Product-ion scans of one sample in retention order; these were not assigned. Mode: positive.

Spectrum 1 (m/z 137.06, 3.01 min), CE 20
79.06 624
81.07 786
109.07 999

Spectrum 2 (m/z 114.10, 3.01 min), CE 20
69.07 85
70.07 77
79.06 91
114.07 86
114.10 999

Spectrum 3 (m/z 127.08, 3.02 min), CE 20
81.07 999

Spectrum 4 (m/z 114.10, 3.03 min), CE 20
69.07 100
70.07 114
79.06 67
96.08 53
114.07 70
114.10 999

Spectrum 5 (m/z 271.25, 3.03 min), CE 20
69.07 132
79.06 100
81.07 212
85.03 57
95.09 414
105.07 109
121.07 72
123.09 999
124.09 59
141.10 191
151.08 400
169.09 349
187.10 281
255.17 180

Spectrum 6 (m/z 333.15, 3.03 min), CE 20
101.03 259
186.10 999
187.10 134
188.08 165
213.11 252
267.12 181
283.12 138
295.12 150
313.13 639
314.13 216
331.14 173
333.15 491

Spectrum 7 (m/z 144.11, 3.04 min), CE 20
69.04 413
126.10 999
144.11 249

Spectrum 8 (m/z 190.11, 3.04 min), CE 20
81.07 630
109.07 878
111.05 375
127.08 384
128.11 450
130.07 485
137.07 999
155.08 639
173.09 429

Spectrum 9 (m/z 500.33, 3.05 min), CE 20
81.07 375
89.06 311
95.09 710
103.04 372
107.09 385
109.11 579
119.09 274
121.11 393
123.12 302
135.12 248
141.02 225
149.14 370
161.14 458
189.17 257
271.25 999
272.25 234
289.26 255
291.28 225
308.30 362
443.16 341
465.36 216

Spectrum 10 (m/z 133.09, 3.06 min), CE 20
86.10 999

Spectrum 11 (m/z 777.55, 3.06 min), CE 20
87.05 168
87.08 175
89.06 999
101.06 274
101.10 178
103.08 752
117.10 207
133.09 682
147.11 430
159.14 236
177.12 327
191.13 316
205.15 167
777.54 182

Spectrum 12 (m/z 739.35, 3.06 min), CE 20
85.07 178
87.05 152
87.08 242
89.06 999
101.06 156
101.10 127
103.08 560
115.12 124
117.10 162
133.09 636
145.13 156
147.11 340
161.12 113
177.12 243
191.13 260
737.77 124

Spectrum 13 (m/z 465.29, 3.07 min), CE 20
257.18 662
271.25 719
428.28 553
429.26 999

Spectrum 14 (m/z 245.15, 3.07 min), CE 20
67.06 165
69.07 102
71.05 137
79.06 129
81.07 262
95.05 162
95.09 327
105.07 105
107.09 161
113.06 367
123.09 999
131.09 108
141.06 302
141.10 169
149.10 102
151.08 248
152.08 118
159.07 201
159.09 85
169.09 223
177.10 259
187.10 88
195.11 166
213.12 198
227.13 218

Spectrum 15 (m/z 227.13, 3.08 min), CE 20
79.06 410
81.07 720
95.09 999
105.08 362
114.10 514
123.09 800

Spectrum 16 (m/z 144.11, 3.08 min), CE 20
69.04 320
98.10 153
126.10 999

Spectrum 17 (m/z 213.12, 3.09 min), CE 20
89.06 999
90.07 53
97.07 46
107.07 75
133.09 346
151.10 53
177.10 46
177.12 43
195.13 350
198.16 51

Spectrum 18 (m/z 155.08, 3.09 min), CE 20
81.07 885
82.07 280
83.05 385
100.08 345
109.07 428
109.08 999
111.05 879
128.08 980

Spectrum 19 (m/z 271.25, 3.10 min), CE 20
69.07 111
79.06 66
81.07 199
93.07 49
95.09 359
105.07 110
121.07 53
123.09 999
124.09 77
133.11 47
141.10 75
151.08 322
169.09 282
187.10 230
255.17 172

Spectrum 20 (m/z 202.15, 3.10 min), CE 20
67.06 57
79.06 145
81.07 195
95.09 539
97.07 63
105.07 132
123.09 999
124.09 60
141.10 99
151.08 422
169.09 388
184.14 44
187.10 228

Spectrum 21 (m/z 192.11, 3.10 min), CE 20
81.07 414
89.06 999
109.07 350
111.05 239
127.08 173
128.11 525
130.07 247
133.09 151
137.07 549
155.08 414
173.09 296

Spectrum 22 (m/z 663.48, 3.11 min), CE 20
87.05 232
89.06 999
103.08 356
133.09 830
147.11 453
159.14 212
177.12 315
315.14 421

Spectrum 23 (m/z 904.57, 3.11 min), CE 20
89.06 45
103.08 47
625.52 100
626.53 49
627.55 999
628.55 457
629.56 219
630.56 83
887.58 124
888.58 87
904.61 52

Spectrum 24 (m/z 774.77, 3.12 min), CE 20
87.05 172
87.08 238
89.06 999
101.06 283
101.10 172
103.08 820
115.12 285
129.10 170
131.11 205
133.09 993
147.11 377
161.12 248
177.12 252
191.13 323
205.15 218

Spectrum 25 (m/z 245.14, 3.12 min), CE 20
67.06 58
69.07 59
71.05 103
79.06 103
81.07 191
93.07 53
95.05 127
95.09 440
96.09 51
105.07 153
107.09 68
113.06 222
123.05 50
123.09 999
124.09 86
131.09 68
141.06 190
141.10 160
149.10 62
151.08 356
152.08 47
159.07 133
169.09 201
177.10 266
187.10 112
195.11 123
213.12 82
227.13 125

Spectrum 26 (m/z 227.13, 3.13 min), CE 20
67.06 163
79.06 287
81.07 491
95.09 722
105.07 270
114.10 156
123.09 999
141.10 171
151.08 242
227.13 211

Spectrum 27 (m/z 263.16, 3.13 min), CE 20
79.06 118
81.07 183
95.09 444
105.07 147
113.06 77
123.09 999
124.09 82
141.06 51
141.10 130
151.08 286
159.07 48
169.09 180
187.10 146
227.13 164

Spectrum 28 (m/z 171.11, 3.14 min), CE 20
67.06 310
79.06 782
81.07 501
93.07 180
95.05 154
95.09 999
97.07 483
109.07 214
114.10 167
123.09 719
124.09 156
125.06 341
125.10 150
135.09 178
153.10 251

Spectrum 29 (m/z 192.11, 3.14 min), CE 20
81.07 230
89.06 525
108.05 167
109.07 385
111.05 321
127.08 200
128.11 999
137.07 559
138.07 145
155.08 267
173.09 171

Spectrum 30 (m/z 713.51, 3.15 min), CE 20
87.05 147
89.06 999
103.08 414
115.12 212
133.09 765
145.13 217
147.11 523
161.12 134
177.12 297
191.13 324
205.15 133
713.51 146

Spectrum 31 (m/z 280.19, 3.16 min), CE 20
79.06 142
81.07 188
85.03 130
93.08 60
95.09 286
105.07 111
121.07 78
123.09 999
124.09 69
137.06 91
138.07 80
141.10 101
151.08 278
156.08 93
167.08 89
169.09 177
173.09 76
174.09 78
187.10 149
225.12 120
227.13 472
243.13 80
245.15 174

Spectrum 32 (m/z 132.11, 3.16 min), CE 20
86.10 999

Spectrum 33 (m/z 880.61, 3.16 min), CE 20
89.06 137
103.08 116
133.09 138
147.11 97
191.13 63
600.52 192
601.53 425
602.53 190
603.54 999
604.55 436
605.56 246
861.56 74
863.57 169
864.57 88
880.60 64

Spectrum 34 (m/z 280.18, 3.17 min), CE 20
69.07 59
79.06 123
81.07 277
85.03 111
95.09 224
105.07 80
121.07 100
123.09 999
137.06 84
138.07 70
141.10 172
149.07 63
151.08 369
156.08 69
169.09 272
174.09 99
187.10 246
225.12 78
227.13 477
243.13 81
245.15 164

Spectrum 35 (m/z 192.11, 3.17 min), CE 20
81.07 272
89.06 277
109.07 490
111.05 211
127.08 170
128.11 999
130.07 148
137.07 324
138.07 122
155.08 284
173.09 160

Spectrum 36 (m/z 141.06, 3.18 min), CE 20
67.06 386
69.04 544
79.06 343
81.07 427
95.09 896
123.09 345
126.10 999

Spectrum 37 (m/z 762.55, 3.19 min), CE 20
87.05 173
87.08 207
89.06 999
101.06 165
103.08 673
115.12 133
117.10 183
129.10 136
133.09 615
145.13 148
147.11 410
159.14 155
177.12 188
191.13 127
205.15 165
762.54 126

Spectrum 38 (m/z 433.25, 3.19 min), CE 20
89.06 182
119.09 831
123.09 212
125.10 172
135.09 319
171.11 241
189.12 241
227.13 327
229.15 999
239.17 189
255.16 199
257.18 910
383.21 181
397.23 465
399.24 253
401.23 470
414.31 184
415.22 308

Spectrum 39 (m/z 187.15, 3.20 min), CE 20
67.06 185
72.08 137
79.06 219
81.07 453
95.09 643
98.06 79
105.07 201
109.07 219
111.05 106
114.10 228
123.09 999
124.09 78
127.08 91
128.11 83
130.07 284
131.12 181
137.07 362
151.08 231
155.08 215
169.09 102
173.09 87

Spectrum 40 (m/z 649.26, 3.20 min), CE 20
89.06 811
103.08 444
133.09 895
147.11 318
299.15 699
649.26 999

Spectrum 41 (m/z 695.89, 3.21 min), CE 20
87.05 176
87.08 251
89.06 999
101.06 176
101.10 194
103.08 643
133.09 662
147.11 424
159.15 207
177.12 418
191.13 332

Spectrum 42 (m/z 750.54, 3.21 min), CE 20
87.08 187
89.06 999
101.06 155
101.10 213
103.08 478
115.12 135
117.10 139
129.10 129
133.09 571
147.11 443
159.14 125
177.12 332
191.13 283
205.15 172
235.16 144
748.53 170

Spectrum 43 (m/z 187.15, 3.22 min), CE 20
67.06 145
72.08 178
79.06 213
81.07 444
93.07 97
95.09 600
96.09 77
105.07 156
109.07 251
111.05 133
114.10 290
123.09 999
124.09 97
126.10 210
127.08 160
128.11 158
130.07 180
131.12 285
137.07 349
141.10 74
151.08 228
155.08 170
169.09 74
173.09 111

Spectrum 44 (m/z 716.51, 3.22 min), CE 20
87.05 224
87.08 230
89.06 999
103.08 453
117.10 172
133.09 915
145.13 153
147.11 504
159.14 197
177.12 348
191.13 245
205.15 155
716.11 149

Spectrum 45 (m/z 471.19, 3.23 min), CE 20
299.15 231
325.13 460
371.16 156
411.16 215
429.17 180
433.38 119
471.18 999

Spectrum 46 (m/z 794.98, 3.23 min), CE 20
87.05 194
87.09 206
89.06 999
101.06 186
101.10 245
103.08 667
115.12 229
117.10 313
129.10 203
133.09 728
145.13 185
147.11 546
177.12 392
191.13 294
205.15 223

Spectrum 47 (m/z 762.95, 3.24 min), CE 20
73.03 134
87.05 120
87.08 136
89.06 999
101.06 168
101.10 131
103.08 431
115.12 150
129.10 115
133.09 676
145.13 205
147.11 340
159.14 220
177.12 190
191.13 230

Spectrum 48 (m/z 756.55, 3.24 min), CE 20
85.07 123
87.05 147
87.08 186
89.06 999
101.06 337
101.10 202
103.08 578
115.12 165
133.09 806
147.11 388
161.12 156
177.12 358
191.13 237
205.15 196
249.18 130
756.53 130

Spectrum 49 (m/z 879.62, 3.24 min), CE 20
87.09 60
89.06 182
103.08 65
133.09 128
147.11 72
599.51 319
600.51 228
601.53 428
602.53 163
603.54 999
604.55 320
605.56 264
606.56 85
861.57 66
863.58 103
864.58 60

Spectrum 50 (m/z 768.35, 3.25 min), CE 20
73.03 189
87.05 202
87.08 295
89.06 999
101.06 240
101.10 198
103.08 761
129.10 221
133.09 835
145.13 206
147.11 431
159.14 264
161.12 179
177.12 355
191.13 436

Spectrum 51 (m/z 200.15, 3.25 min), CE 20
95.09 672
123.09 999
140.11 545
151.08 655

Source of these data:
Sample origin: Homo sapiens
Mass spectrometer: Bruker Impact II QqTOF
Sample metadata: clinical group: compensated NAFLD-related cirrhosis; material: serum; method: HILIC; SeQuant ZIC-pHILIC Column; Bruker Impact II QqTOF; chromatography: HILIC; SeQuant ZIC-pHILIC Column
Project: Cirrhosis-related metabolomics study
Accession: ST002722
